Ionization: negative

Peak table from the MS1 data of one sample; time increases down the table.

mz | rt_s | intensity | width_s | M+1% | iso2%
788.029 | 94 | 3.4e1 | 5 | - | -
196.883 | 94 | 1.1e1 | 4 | - | -
520.898 | 94 | 8.9e0 | 5 | - | -
152.896 | 95 | 2.8e1 | 13 | - | -
384.925 | 95 | 1.2e1 | 7 | - | -
722.047 | 95 | 9.1e0 | 5 | - | -
191.020 | 95 | 2.9e1 | 5 | - | -
133.052 | 95 | 1.4e1 | 5 | - | -
773.012 | 96 | 1.6e1 | 5 | - | -
452.944 | 96 | 8.1e0 | 5 | - | -
226.878 | 96 | 2.0e1 | 13 | - | -
524.912 | 97 | 1.5e1 | 9 | - | -
1162.066 | 97 | 1.5e1 | 3 | - | -
835.999 | 97 | 1.0e1 | 4 | - | -
871.948 | 97 | 8.3e0 | 4 | - | -
863.042 | 97 | 3.5e1 | 8 | - | -
833.016 | 97 | 3.0e1 | 4 | - | -
372.040 | 97 | 2.1e1 | 4 | - | -
523.003 | 97 | 1.0e1 | 7 | - | -
838.988 | 97 | 7.1e0 | 5 | - | -
801.990 | 98 | 4.3e1 | 6 | - | -
286.803 | 98 | 1.5e1 | 4 | - | -
241.003 | 98 | 1.2e1 | 5 | - | -
566.056 | 98 | 1.0e1 | 6 | - | -
191.995 | 98 | 1.0e1 | 9 | - | -
488.966 | 98 | 9.4e0 | 5 | - | -
145.050 | 98 | 8.1e0 | 2 | - | -
102.950 | 98 | 6.1e0 | 5 | - | -
877.972 | 98 | 1.8e1 | 4 | - | -
196.890 | 99 | 1.6e1 | 5 | - | -
797.987 | 99 | 2.0e1 | 4 | - | -
260.015 | 99 | 1.1e1 | 4 | - | -
384.931 | 100 | 2.5e1 | 6 | - | -
1195.047 | 100 | 1.6e1 | 5 | - | -
493.941 | 100 | 1.1e1 | 5 | - | -
789.009 | 100 | 2.3e1 | 7 | - | -
248.849 | 101 | 4.4e1 | 4 | - | -
526.947 | 101 | 3.0e1 | 5 | - | -
195.972 | 101 | 1.1e1 | 5 | - | -
145.057 | 101 | 8.5e0 | 7 | - | -
1290.054 | 101 | 5.1e0 | 5 | - | -
756.011 | 101 | 3.9e1 | 7 | - | -
266.891 | 101 | 2.7e1 | 4 | - | -
897.968 | 101 | 2.1e1 | 5 | - | -
951.209 | 101 | 9.1e0 | 4 | - | -
161.986 | 102 | 4.2e1 | 7 | - | -
1194.032 | 102 | 2.9e1 | 5 | - | -
667.115 | 102 | 2.2e1 | 3 | - | -
717.063 | 102 | 1.9e1 | 4 | - | -
116.018 | 102 | 1.8e1 | 6 | - | -
827.027 | 102 | 1.6e1 | 5 | - | -
691.052 | 102 | 1.5e1 | 3 | - | -
555.042 | 102 | 1.4e1 | 4 | - | -
558.963 | 102 | 7.1e0 | 4 | - | -
229.015 | 102 | 6.7e0 | 5 | - | -
227.022 | 102 | 2.6e1 | 8 | - | -
898.963 | 102 | 2.3e1 | 9 | - | -
362.928 | 102 | 1.4e1 | 5 | - | -
795.997 | 102 | 1.2e1 | 4 | - | -
748.063 | 103 | 3.3e1 | 10 | - | -
898.983 | 103 | 2.9e1 | 5 | - | -
721.023 | 103 | 2.1e1 | 3 | - | -
749.077 | 103 | 2.1e1 | 5 | - | -
168.889 | 103 | 1.6e1 | 14 | - | -
795.980 | 103 | 1.2e1 | 9 | - | -
654.991 | 103 | 8.1e0 | 5 | - | -
345.910 | 104 | 4.4e1 | 3 | - | -
697.114 | 104 | 4.0e1 | 3 | - | -
819.036 | 104 | 3.2e1 | 3 | - | -
927.969 | 104 | 2.7e1 | 9 | - | -
980.859 | 104 | 1.7e1 | 4 | - | -
557.975 | 104 | 1.3e1 | 3 | - | -
128.931 | 104 | 1.1e1 | 6 | - | -
1227.031 | 104 | 1.0e1 | 4 | - | -
505.957 | 104 | 1.0e1 | 4 | - | -
1224.040 | 104 | 4.2e1 | 4 | - | -
750.032 | 104 | 3.8e1 | 6 | - | -
928.968 | 104 | 3.5e1 | 3 | - | -
225.982 | 104 | 2.7e1 | 4 | - | -
308.079 | 104 | 2.6e1 | 6 | - | -
822.138 | 104 | 2.5e1 | 5 | - | -
827.992 | 104 | 2.4e1 | 4 | - | -
550.094 | 104 | 2.2e1 | 3 | - | -
311.929 | 104 | 1.4e1 | 8 | - | -
301.002 | 104 | 1.4e1 | 6 | - | -
191.992 | 104 | 1.2e1 | 6 | - | -
829.019 | 104 | 1.0e1 | 6 | - | -
869.955 | 104 | 8.1e0 | 4 | - | -
803.009 | 105 | 3.6e1 | 4 | - | -
440.949 | 105 | 3.0e1 | 10 | - | -
210.007 | 105 | 2.9e1 | 10 | - | -
930.975 | 105 | 2.1e1 | 7 | - | -
1206.093 | 105 | 1.2e1 | 3 | - | -
347.922 | 105 | 1.2e1 | 6 | - | -
101.024 | 105 | 8.1e0 | 4 | - | -
452.040 | 105 | 2.6e1 | 4 | - | -
152.894 | 105 | 2.4e1 | 6 | - | -
168.887 | 105 | 2.0e1 | 2 | - | -
751.012 | 105 | 1.4e1 | 3 | - | -
167.884 | 105 | 1.3e1 | 6 | - | -
184.868 | 105 | 1.0e1 | 5 | - | -
482.893 | 105 | 1.0e1 | 4 | - | -
536.913 | 106 | 1.2e1 | 4 | - | -
128.035 | 108 | 3.8e1 | 13 | - | -
565.052 | 108 | 2.7e1 | 4 | - | -
183.014 | 108 | 2.1e1 | 7 | - | -
111.012 | 108 | 1.0e1 | 6 | - | -
102.949 | 108 | 9.1e0 | 5 | - | -
188.055 | 109 | 2.8e1 | 5 | - | -
102.055 | 109 | 1.6e1 | 4 | - | -
170.052 | 109 | 1.0e1 | 3 | - | -
164.902 | 109 | 4.1e0 | 5 | - | -
120.996 | 110 | 1.4e1 | 3 | - | -
144.065 | 110 | 1.3e1 | 4 | - | -
161.045 | 110 | 1.0e1 | 4 | - | -
179.053 | 111 | 4.1e0 | 5 | - | -
352.007 | 111 | 3.1e1 | 5 | 19 | -
391.043 | 111 | 1.8e1 | 3 | - | -
137.010 | 112 | 4.4e1 | 5 | - | -
437.045 | 112 | 7.1e0 | 4 | - | -
116.928 | 112 | 1.6e1 | 8 | - | -
111.007 | 112 | 8.1e0 | 4 | - | -
114.944 | 112 | 4.1e0 | 3 | - | -
436.035 | 113 | 3.7e1 | 4 | - | -
635.103 | 113 | 2.2e1 | 5 | - | -
267.903 | 113 | 1.1e1 | 3 | - | -
160.889 | 113 | 7.1e0 | 4 | - | -
631.175 | 114 | 4.5e1 | 3 | - | -
180.066 | 114 | 2.9e1 | 5 | - | -
172.956 | 114 | 2.2e1 | 2 | - | -
150.044 | 114 | 1.6e1 | 3 | - | -
272.091 | 114 | 1.2e1 | 6 | - | -
693.104 | 114 | 1.0e1 | 3 | - | -
636.095 | 114 | 8.1e0 | 3 | - | -
706.037 | 114 | 6.1e0 | 4 | - | -
288.961 | 114 | 5.1e0 | 4 | - | -
344.033 | 114 | 2.8e1 | 5 | - | -
117.019 | 115 | 2.3e1 | 4 | - | -
306.078 | 115 | 3.1e1 | 5 | - | -
341.106 | 115 | 1.4e1 | 4 | - | -
217.954 | 115 | 4.1e0 | 3 | - | -
1710.518 | 116 | 5.1e0 | 3 | - | -
152.902 | 116 | 1.6e1 | 5 | - | -
113.022 | 116 | 7.6e0 | 3 | - | -
1241.381 | 117 | 2.1e1 | 5 | - | -
146.946 | 117 | 1.2e1 | 4 | - | -
134.989 | 117 | 8.1e0 | 6 | - | -
911.248 | 117 | 3.7e1 | 5 | - | -
178.055 | 117 | 1.2e1 | 5 | - | -
854.746 | 117 | 8.1e0 | 4 | - | -
777.231 | 119 | 9.1e0 | 4 | - | -
161.042 | 119 | 1.2e1 | 5 | - | -
698.125 | 119 | 7.1e0 | 4 | - | -
720.200 | 120 | 5.1e0 | 4 | - | -
429.799 | 120 | 3.6e0 | 3 | - | -
613.154 | 121 | 1.9e1 | 6 | - | -
742.063 | 121 | 4.5e0 | 3 | - | -
548.971 | 121 | 4.1e1 | 5 | - | -
700.121 | 121 | 1.3e1 | 5 | - | -
1007.295 | 122 | 2.9e1 | 7 | - | -
102.948 | 122 | 1.4e1 | 8 | - | -
133.049 | 122 | 2.5e1 | 3 | - | -
1313.867 | 122 | 1.2e1 | 4 | - | -
210.945 | 122 | 3.0e0 | 3 | - | -
1007.799 | 123 | 1.3e1 | 7 | - | -
145.931 | 123 | 7.8e0 | 5 | - | -
161.043 | 123 | 2.2e1 | 7 | - | -
111.008 | 123 | 7.4e0 | 6 | - | -
1191.368 | 124 | 2.0e1 | 5 | - | -
112.986 | 124 | 4.1e0 | 4 | - | -
1467.444 | 124 | 1.3e1 | 4 | - | -
389.049 | 124 | 1.2e1 | 4 | - | -
172.056 | 125 | 1.1e1 | 5 | - | -
911.255 | 125 | 8.1e0 | 4 | - | -
130.050 | 125 | 6.1e0 | 6 | - | -
137.009 | 126 | 4.4e1 | 67 | - | -
1323.454 | 126 | 1.5e1 | 4 | - | -
325.101 | 126 | 1.2e1 | 4 | - | -
1233.359 | 126 | 9.1e0 | 4 | - | -
1232.377 | 127 | 8.1e0 | 5 | 213 | -
454.949 | 127 | 6.1e0 | 4 | - | -
146.939 | 127 | 1.2e1 | 4 | - | -
349.905 | 127 | 3.2e0 | 3 | - | -
559.186 | 128 | 2.2e1 | 4 | - | -
1926.123 | 128 | 6.9e0 | 5 | - | -
1079.322 | 128 | 1.1e1 | 3 | - | -
1691.520 | 129 | 1.6e1 | 4 | - | -
162.890 | 129 | 4.2e0 | 4 | - | -
535.085 | 130 | 8.1e0 | 5 | - | -
438.036 | 131 | 1.1e1 | 5 | - | -
1620.036 | 131 | 6.1e0 | 3 | - | -
534.098 | 131 | 2.0e1 | 5 | - | -
134.992 | 131 | 6.1e0 | 4 | - | -
161.045 | 132 | 3.6e1 | 3 | - | -
103.916 | 132 | 1.2e1 | 6 | - | -
159.894 | 132 | 6.1e0 | 4 | - | -
447.998 | 132 | 3.2e1 | 2 | - | -
183.016 | 132 | 2.1e1 | 4 | - | -
937.239 | 132 | 8.1e0 | 2 | - | -
147.065 | 133 | 3.6e1 | 3 | - | -
